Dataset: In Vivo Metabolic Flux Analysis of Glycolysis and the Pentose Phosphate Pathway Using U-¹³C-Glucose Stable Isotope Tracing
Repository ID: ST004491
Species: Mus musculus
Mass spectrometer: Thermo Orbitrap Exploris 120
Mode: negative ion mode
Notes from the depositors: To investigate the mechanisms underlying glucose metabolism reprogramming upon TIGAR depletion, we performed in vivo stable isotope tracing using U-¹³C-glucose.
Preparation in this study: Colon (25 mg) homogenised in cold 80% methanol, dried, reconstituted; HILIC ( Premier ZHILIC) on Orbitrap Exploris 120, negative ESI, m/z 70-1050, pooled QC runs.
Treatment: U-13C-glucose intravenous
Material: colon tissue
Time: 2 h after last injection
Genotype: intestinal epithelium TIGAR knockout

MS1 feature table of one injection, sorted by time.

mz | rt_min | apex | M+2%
168.9893 | 5.54 | 4.1e5 | -
100.9336 | 5.54 | 3.6e5 | -
136.8917 | 5.54 | 2.4e5 | -
145.0143 | 5.54 | 1.7e6 | -
178.8842 | 5.54 | 1.1e6 | -
197.8948 | 5.54 | 4.1e5 | -
662.9926 | 5.54 | 2.9e5 | 41
96.9695 | 5.55 | 6.3e5 | -
158.9391 | 5.55 | 6.1e5 | -
74.0328 | 5.55 | 5.6e5 | -
628.0563 | 5.55 | 4.3e5 | -
212.9626 | 5.55 | 2.5e5 | -
103.0311 | 5.55 | 2.2e5 | -
391.0325 | 5.55 | 1.9e6 | -
99.0087 | 5.55 | 1.6e6 | -
348.9089 | 5.55 | 1.5e6 | -
409.0431 | 5.55 | 1.2e6 | -
211.0012 | 5.55 | 9.7e5 | -
258.0385 | 5.55 | 8.5e5 | -
705.9997 | 5.55 | 5.5e5 | 33
390.0362 | 5.55 | 4.5e5 | -
134.0472 | 5.55 | 4.0e5 | -
194.9004 | 5.55 | 3.9e5 | -
363.0334 | 5.55 | 3.4e5 | -
402.9869 | 5.55 | 3.4e5 | -
615.1040 | 5.55 | 3.3e5 | -
217.0161 | 5.55 | 3.1e5 | -
179.8844 | 5.55 | 3.1e5 | -
661.9939 | 5.55 | 2.8e5 | -
198.8932 | 5.55 | 2.6e5 | -
369.9757 | 5.55 | 2.3e5 | -
235.9789 | 5.55 | 2.3e5 | -
293.1794 | 5.55 | 2.2e5 | -
329.9369 | 5.55 | 2.2e5 | -
268.9372 | 5.56 | 2.0e6 | 12
89.0244 | 5.56 | 1.1e6 | -
112.0517 | 5.56 | 1.0e6 | -
234.9105 | 5.56 | 9.8e5 | -
366.9656 | 5.56 | 9.5e5 | -
180.8999 | 5.56 | 6.6e5 | -
111.0200 | 5.56 | 4.2e5 | -
835.0064 | 5.56 | 2.4e5 | 36
437.1615 | 5.56 | 2.3e5 | -
222.9105 | 5.56 | 2.2e5 | -
401.0255 | 5.56 | 2.0e6 | 12
203.0866 | 5.56 | 9.9e5 | -
197.8950 | 5.56 | 8.9e5 | -
302.5335 | 5.56 | 5.5e5 | -
303.0487 | 5.56 | 5.4e5 | -
287.9451 | 5.56 | 4.0e5 | -
404.0355 | 5.56 | 3.9e5 | -
408.0467 | 5.56 | 2.9e5 | -
800.0703 | 5.56 | 2.7e5 | 44
74.0328 | 5.57 | 1.8e6 | -
201.0710 | 5.57 | 6.8e5 | -
250.9727 | 5.57 | 5.9e5 | -
96.9601 | 5.57 | 4.1e5 | -
120.0294 | 5.57 | 3.2e5 | -
635.0352 | 5.57 | 3.0e5 | -
459.0312 | 5.57 | 2.7e5 | -
253.0500 | 5.57 | 2.5e5 | -
410.0465 | 5.57 | 2.2e5 | -
172.0008 | 5.57 | 2.1e6 | -
202.0788 | 5.57 | 2.0e6 | -
211.0013 | 5.57 | 1.2e6 | -
216.9446 | 5.57 | 1.0e6 | -
100.0121 | 5.57 | 4.3e5 | -
75.0362 | 5.57 | 5.6e5 | -
522.0640 | 5.57 | 4.8e5 | 17
954.1207 | 5.57 | 2.9e5 | -
519.0537 | 5.58 | 2.1e6 | 13
344.0144 | 5.58 | 1.9e6 | 6
399.0099 | 5.58 | 6.2e5 | 14
577.0589 | 5.58 | 5.2e5 | -
364.9500 | 5.58 | 3.0e5 | -
402.0201 | 5.58 | 2.5e5 | -
111.0088 | 5.58 | 1.4e6 | -
314.0188 | 5.58 | 6.3e5 | -
103.0037 | 5.58 | 2.5e5 | -
695.0868 | 5.59 | 2.1e6 | 14
269.9160 | 5.59 | 9.3e5 | -
133.0143 | 5.59 | 8.7e5 | -
192.8999 | 5.59 | 7.8e5 | -
350.0499 | 5.59 | 7.7e5 | -
74.0329 | 5.59 | 7.4e5 | -
352.0565 | 5.59 | 6.5e5 | -
248.9571 | 5.59 | 6.4e5 | -
369.0218 | 5.59 | 6.0e5 | -
463.9781 | 5.59 | 6.0e5 | -
351.0532 | 5.59 | 5.7e5 | -
462.9808 | 5.59 | 5.1e5 | -
266.9215 | 5.59 | 5.0e5 | -
195.9921 | 5.59 | 4.4e5 | -
152.0023 | 5.59 | 3.8e5 | -
220.8949 | 5.59 | 3.3e5 | -
361.0177 | 5.59 | 3.0e5 | -
251.9672 | 5.59 | 2.6e5 | -
384.9957 | 5.59 | 2.6e5 | -
242.0340 | 5.59 | 2.2e5 | -
446.9651 | 5.59 | 2.1e6 | 6
180.9000 | 5.59 | 2.0e6 | -
179.8921 | 5.59 | 1.1e6 | -
520.0473 | 5.59 | 9.1e5 | 14
345.0089 | 5.59 | 5.9e5 | -
398.9555 | 5.59 | 3.5e5 | -
380.9449 | 5.59 | 3.5e5 | -
272.9262 | 5.59 | 3.5e5 | -
197.9027 | 5.59 | 3.4e5 | -
348.0368 | 5.59 | 3.2e5 | -
473.0570 | 5.59 | 3.0e5 | -
228.9575 | 5.59 | 3.0e5 | -
193.9033 | 5.59 | 2.7e5 | -
181.9001 | 5.59 | 2.6e5 | -
383.9549 | 5.59 | 2.4e5 | -
717.0692 | 5.59 | 2.2e5 | -
124.0074 | 5.60 | 1.0e6 | -
136.0074 | 5.60 | 1.0e6 | -
401.9655 | 5.60 | 2.3e5 | -
382.5503 | 5.60 | 1.9e6 | -
216.8538 | 5.60 | 1.8e6 | -
87.0451 | 5.60 | 8.2e5 | -
470.0470 | 5.60 | 5.4e5 | 30
383.0521 | 5.60 | 4.4e5 | -
174.9469 | 5.60 | 3.6e5 | -
174.0408 | 5.60 | 2.7e5 | -
399.9742 | 5.61 | 8.3e5 | 21
129.0194 | 5.61 | 7.4e5 | -
766.1079 | 5.61 | 6.9e5 | 10
303.0591 | 5.61 | 3.6e5 | 21
217.9798 | 5.61 | 2.9e5 | -
300.0490 | 5.61 | 2.0e6 | 18
136.0074 | 5.61 | 1.3e6 | -
481.0501 | 5.61 | 5.7e5 | -
217.8539 | 5.61 | 4.6e5 | -
154.0180 | 5.61 | 3.9e5 | -
80.9652 | 5.61 | 2.6e5 | -
306.0692 | 5.61 | 2.2e5 | -
239.9618 | 5.62 | 5.7e5 | -
274.1045 | 5.62 | 2.5e5 | -
174.0408 | 5.62 | 5.6e5 | 9
128.0353 | 5.62 | 2.8e5 | -
273.9661 | 5.62 | 2.4e5 | -
192.9114 | 5.62 | 2.9e5 | -
88.0404 | 5.62 | 2.8e5 | -
129.0194 | 5.63 | 1.7e6 | 9
75.0087 | 5.63 | 5.5e5 | -
207.0146 | 5.64 | 3.7e5 | -
328.9372 | 5.65 | 8.6e5 | 9
141.0170 | 5.65 | 6.7e5 | -
429.0582 | 5.65 | 2.9e5 | -
232.0220 | 5.65 | 2.2e5 | -
114.9341 | 5.66 | 2.6e5 | -
160.0251 | 5.67 | 2.3e5 | -
211.0013 | 5.67 | 2.2e5 | -
432.9845 | 5.67 | 9.6e5 | 4
195.9058 | 5.67 | 8.6e5 | -
336.0695 | 5.67 | 2.7e5 | -
158.9391 | 5.67 | 4.7e5 | -
240.8708 | 5.67 | 2.6e5 | -
114.9341 | 5.67 | 2.5e5 | -
147.0299 | 5.68 | 8.0e5 | -
117.9287 | 5.68 | 5.6e5 | -
238.9688 | 5.68 | 2.3e5 | -
85.0295 | 5.68 | 4.8e5 | -
272.8832 | 5.68 | 4.1e5 | -
192.9114 | 5.69 | 3.3e5 | -
249.0477 | 5.69 | 1.4e6 | -
246.0376 | 5.69 | 9.7e5 | -
247.0410 | 5.69 | 3.7e5 | -
176.8953 | 5.69 | 3.0e5 | -
195.9058 | 5.70 | 8.6e5 | -
244.0309 | 5.70 | 8.5e5 | -
191.9838 | 5.70 | 6.5e5 | -
117.9287 | 5.70 | 5.9e5 | -
245.0344 | 5.70 | 5.6e5 | -
248.0444 | 5.70 | 2.4e5 | -
342.9528 | 5.71 | 2.2e6 | -
133.0143 | 5.71 | 1.5e6 | -
328.9372 | 5.71 | 1.4e6 | -
75.0088 | 5.71 | 7.8e5 | -
274.8722 | 5.71 | 7.4e5 | -
282.0289 | 5.71 | 3.6e5 | -
270.9317 | 5.71 | 3.2e5 | -
348.9728 | 5.71 | 3.2e5 | -
345.9628 | 5.71 | 2.3e5 | -
268.9160 | 5.71 | 2.2e5 | -
535.0373 | 5.72 | 2.1e6 | -
111.0088 | 5.72 | 1.4e6 | -
296.8202 | 5.72 | 1.2e6 | -
538.0473 | 5.72 | 8.1e5 | -
537.0439 | 5.72 | 7.1e5 | -
540.0540 | 5.72 | 6.8e5 | -
328.0345 | 5.72 | 6.1e5 | -
207.0146 | 5.72 | 5.7e5 | -
306.9400 | 5.72 | 4.9e5 | -
547.1214 | 5.72 | 4.6e5 | -
103.0037 | 5.72 | 3.9e5 | -
193.0264 | 5.72 | 2.7e5 | -
112.0122 | 5.72 | 2.4e5 | -
172.9548 | 5.72 | 2.3e5 | -
473.0467 | 5.72 | 2.2e5 | -
487.1001 | 5.72 | 1.5e6 | -
152.9864 | 5.72 | 8.7e5 | -
198.8932 | 5.72 | 8.6e5 | -
179.8844 | 5.72 | 6.6e5 | -
341.0044 | 5.72 | 6.2e5 | -
469.7998 | 5.72 | 2.9e5 | -
171.0064 | 5.72 | 2.8e5 | -
602.7122 | 5.72 | 2.8e5 | -
168.9206 | 5.72 | 2.7e5 | -
326.9889 | 5.73 | 7.5e5 | -
105.0194 | 5.73 | 2.2e5 | -
115.0037 | 5.73 | 2.1e6 | -
446.8200 | 5.73 | 1.5e6 | -
349.8409 | 5.73 | 1.1e6 | -
683.0538 | 5.73 | 8.5e5 | -
213.9083 | 5.73 | 8.3e5 | -
316.8690 | 5.73 | 7.0e5 | -
236.9027 | 5.73 | 6.7e5 | -
448.8154 | 5.73 | 6.1e5 | 17
212.9105 | 5.73 | 3.4e5 | -
331.8305 | 5.73 | 3.4e5 | -
398.8862 | 5.73 | 2.5e5 | -
251.8641 | 5.73 | 2.3e5 | -
278.9497 | 5.74 | 1.3e6 | -
348.8431 | 5.74 | 8.7e5 | -
314.9054 | 5.74 | 8.1e5 | -
390.9002 | 5.74 | 7.8e5 | -
334.8797 | 5.74 | 7.7e5 | -
216.9285 | 5.74 | 7.5e5 | -
322.0445 | 5.74 | 7.2e5 | -
619.1601 | 5.74 | 5.1e5 | 24
330.8794 | 5.74 | 4.7e5 | -
198.9179 | 5.74 | 4.7e5 | -
781.0306 | 5.74 | 3.7e5 | -
350.8385 | 5.74 | 3.5e5 | -
488.8773 | 5.74 | 2.9e5 | -
232.9024 | 5.74 | 2.6e5 | -
226.9963 | 5.74 | 2.6e5 | -
290.0882 | 5.74 | 1.5e6 | -
616.1500 | 5.74 | 1.3e6 | 29
615.1465 | 5.74 | 1.3e6 | -
232.0220 | 5.74 | 7.4e5 | -
201.0710 | 5.74 | 6.2e5 | -
174.9470 | 5.74 | 5.4e5 | -
293.0982 | 5.74 | 4.2e5 | -
292.0950 | 5.74 | 3.8e5 | -
80.9633 | 5.74 | 3.3e5 | -
250.8662 | 5.74 | 2.7e5 | -
544.7969 | 5.74 | 2.7e5 | 38
512.8228 | 5.75 | 1.5e6 | -
71.0138 | 5.75 | 1.4e6 | -
391.0751 | 5.75 | 1.1e6 | -
203.0866 | 5.75 | 9.8e5 | -
291.0915 | 5.75 | 5.3e5 | -
392.0785 | 5.75 | 4.9e5 | -
394.0852 | 5.75 | 4.3e5 | -
412.8697 | 5.75 | 3.0e5 | -
202.0788 | 5.75 | 2.1e6 | -
116.0070 | 5.75 | 1.2e6 | -
393.0818 | 5.75 | 2.3e5 | -
523.9989 | 5.76 | 5.4e5 | -
430.0355 | 5.76 | 5.0e5 | -
370.0544 | 5.76 | 3.9e5 | -
293.1794 | 5.76 | 2.8e5 | -
678.8935 | 5.76 | 1.1e6 | -
429.0320 | 5.76 | 9.2e5 | -
580.9164 | 5.76 | 6.8e5 | -
279.5665 | 5.76 | 2.2e5 | -
560.1403 | 5.76 | 1.3e6 | -
853.0513 | 5.76 | 8.6e5 | 14
431.0388 | 5.76 | 8.3e5 | -
541.9630 | 5.76 | 6.2e5 | -
542.9606 | 5.76 | 6.0e5 | -
776.8707 | 5.76 | 2.9e5 | -
775.8721 | 5.76 | 2.8e5 | -
643.9583 | 5.76 | 2.7e5 | -
71.0138 | 5.77 | 2.0e6 | -
134.0472 | 5.77 | 5.8e5 | -
579.9187 | 5.77 | 4.8e5 | -
545.9810 | 5.77 | 4.3e5 | -
231.0275 | 5.77 | 4.2e5 | -
677.8956 | 5.77 | 3.9e5 | -
323.0286 | 5.77 | 5.8e5 | -
150.9707 | 5.77 | 3.2e5 | -
296.0082 | 5.77 | 2.9e5 | -
204.9990 | 5.78 | 7.0e5 | -
96.9719 | 5.78 | 4.6e5 | -
116.9830 | 5.78 | 3.7e5 | -
535.0844 | 5.78 | 3.1e5 | -
198.8991 | 5.78 | 3.1e5 | -
72.9931 | 5.78 | 6.6e5 | -
201.0710 | 5.78 | 5.5e5 | -
637.0578 | 5.78 | 4.4e5 | -
308.0055 | 5.79 | 1.4e6 | -
535.0373 | 5.79 | 9.2e5 | 25
405.9823 | 5.79 | 5.8e5 | -
563.0318 | 5.79 | 3.0e5 | -
192.0180 | 5.79 | 1.2e6 | -
538.0471 | 5.79 | 3.3e5 | -
540.0537 | 5.79 | 2.9e5 | -
111.0088 | 5.80 | 1.3e6 | -
112.0517 | 5.80 | 1.0e6 | -
120.9809 | 5.80 | 6.8e5 | -
364.9228 | 5.80 | 3.5e5 | -
387.9719 | 5.80 | 2.7e5 | -
828.0541 | 5.80 | 2.6e5 | -
71.0139 | 5.80 | 1.7e6 | -
519.0413 | 5.80 | 1.7e6 | -
632.1001 | 5.80 | 1.4e6 | -
289.9949 | 5.80 | 1.3e6 | -
730.0772 | 5.80 | 8.3e5 | -
452.0477 | 5.80 | 6.4e5 | -
843.1358 | 5.80 | 5.3e5 | -
501.0308 | 5.80 | 5.2e5 | -
941.1129 | 5.80 | 3.2e5 | -
265.9482 | 5.80 | 3.1e5 | -
266.9461 | 5.80 | 3.1e5 | -
617.0182 | 5.80 | 3.0e5 | -
89.0244 | 5.81 | 1.6e6 | -
338.9887 | 5.81 | 1.1e6 | -
340.9371 | 5.81 | 6.1e5 | -
165.0405 | 5.81 | 4.1e5 | -
363.9251 | 5.81 | 3.7e5 | -
786.9947 | 5.81 | 3.6e5 | -
346.9123 | 5.81 | 2.7e5 | -
483.0311 | 5.81 | 2.6e5 | -
193.0264 | 5.81 | 2.6e5 | -
227.0231 | 5.81 | 2.1e5 | -
112.0517 | 5.81 | 1.3e6 | -
134.0472 | 5.81 | 5.3e5 | -
501.0418 | 5.81 | 2.2e5 | -
391.0326 | 5.81 | 5.1e5 | -
298.0239 | 5.81 | 3.8e5 | -
560.8767 | 5.81 | 2.8e5 | -
673.9357 | 5.81 | 2.6e5 | -
280.0133 | 5.81 | 2.2e5 | -
409.0431 | 5.82 | 1.3e6 | -
198.8932 | 5.82 | 6.8e5 | -
179.8845 | 5.82 | 5.2e5 | -
88.0404 | 5.82 | 3.5e5 | -
226.0391 | 5.82 | 3.0e5 | -
408.0468 | 5.82 | 2.8e5 | -
112.0517 | 5.82 | 1.2e6 | -
296.8201 | 5.82 | 9.3e5 | -
356.9993 | 5.82 | 4.1e5 | 22
349.8409 | 5.82 | 3.0e5 | -
368.9993 | 5.82 | 2.5e5 | -
200.9863 | 5.82 | 2.5e5 | -
358.9477 | 5.83 | 1.9e6 | 14
262.0325 | 5.83 | 1.2e6 | 15
265.0426 | 5.83 | 9.7e5 | -
361.9579 | 5.83 | 6.3e5 | 13
268.9160 | 5.83 | 4.0e5 | -
447.8178 | 5.83 | 3.7e5 | -
274.8722 | 5.83 | 2.3e5 | -
217.8539 | 5.83 | 2.3e5 | -
134.0472 | 5.83 | 5.7e5 | -
87.0087 | 5.83 | 4.8e5 | -
364.9678 | 5.83 | 4.7e5 | -
306.9399 | 5.83 | 2.4e5 | -
391.8853 | 5.83 | 2.2e5 | -
216.9285 | 5.83 | 2.2e5 | -
392.8832 | 5.84 | 5.6e5 | -
173.0091 | 5.84 | 5.4e5 | -
170.9391 | 5.84 | 2.7e5 | -
129.0194 | 5.84 | 4.7e5 | -
116.9830 | 5.84 | 4.0e5 | -
293.9084 | 5.84 | 2.6e5 | -
322.0446 | 5.85 | 1.3e6 | -
112.0121 | 5.85 | 6.2e5 | -
391.0552 | 5.85 | 4.8e5 | -
259.9707 | 5.85 | 3.3e5 | -
457.1005 | 5.85 | 2.2e5 | -
294.9063 | 5.85 | 2.1e5 | -
435.9253 | 5.85 | 6.9e5 | -
154.9656 | 5.85 | 4.5e5 | -
618.0037 | 5.85 | 2.1e5 | -
237.9887 | 5.85 | 1.2e6 | -
219.9781 | 5.85 | 8.9e5 | -
87.0087 | 5.85 | 6.3e5 | -
179.0561 | 5.85 | 4.9e5 | -
802.0652 | 5.85 | 3.5e5 | -
759.0229 | 5.85 | 2.6e5 | -
149.0092 | 5.85 | 2.5e5 | -
113.0155 | 5.85 | 2.4e5 | -
379.0078 | 5.85 | 2.3e5 | -
661.0461 | 5.85 | 2.2e5 | -
281.0309 | 5.86 | 9.9e5 | -
256.9505 | 5.86 | 6.0e5 | -
478.9673 | 5.86 | 5.2e5 | -
303.0129 | 5.86 | 4.1e5 | -
477.9697 | 5.86 | 3.8e5 | -
105.0193 | 5.86 | 3.4e5 | -
520.0269 | 5.86 | 2.3e5 | -
434.9274 | 5.86 | 3.7e5 | -
255.9527 | 5.86 | 3.1e5 | -
73.0205 | 5.86 | 2.5e5 | -
72.0172 | 5.87 | 7.2e5 | -
136.0243 | 5.87 | 2.8e5 | -
